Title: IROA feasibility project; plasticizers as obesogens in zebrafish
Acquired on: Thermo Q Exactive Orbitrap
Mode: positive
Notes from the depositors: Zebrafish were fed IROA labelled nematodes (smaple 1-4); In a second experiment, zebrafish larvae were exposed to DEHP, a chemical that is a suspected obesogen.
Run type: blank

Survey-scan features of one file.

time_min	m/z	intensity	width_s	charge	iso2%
16.00	71.085	1.9e4	4	-	-
16.00	434.465	5.2e4	1	-	-
16.00	102.535	2.4e4	2	-	-
16.01	85.076	9.6e4	1	-	-
16.01	97.076	6.8e4	6	-	-
16.01	81.520	3.4e4	5	-	-
16.01	113.071	2.4e4	3	-	-
16.01	128.082	2.1e4	2	-	-
16.01	126.102	2.1e4	3	-	-
16.01	107.060	1.9e4	4	-	-
16.01	778.230	1.8e4	12	-	-
16.01	140.082	1.6e4	2	-	-
16.01	90.526	8.4e4	8	-	-
16.01	123.079	2.7e4	1	-	-
16.02	90.507	3.6e4	4	-	-
16.02	776.227	2.7e4	14	-	-
16.02	83.041	2.6e4	2	-	-
16.03	132.531	2.0e4	2	-	-
16.03	85.076	1.4e5	1	-	-
16.03	84.057	5.2e4	2	-	-
16.03	241.215	2.0e4	5	-	-
16.03	87.092	1.8e4	5	-	-
16.03	83.040	3.8e4	6	-	-
16.03	139.111	2.1e4	13	-	-
16.03	373.306	1.6e4	3	-	-
16.04	81.520	3.0e4	2	-	-
16.04	346.296	2.3e4	3	-	-
16.04	259.189	4.5e4	4	-	-
16.04	360.309	4.0e4	4	-	-
16.05	998.295	2.6e4	4	-	-
16.06	157.122	2.1e4	15	-	-
16.06	777.232	2.1e4	9	-	-
16.06	239.236	3.5e4	4	-	-
16.06	81.520	3.0e4	7	-	-
16.06	225.221	1.7e4	21	-	-
16.07	84.058	5.2e4	11	-	-
16.07	722.576	2.3e4	17	-	-
16.07	71.085	1.8e4	2	-	-
16.07	137.107	1.6e4	7	-	-
16.08	85.076	1.2e5	1	-	-
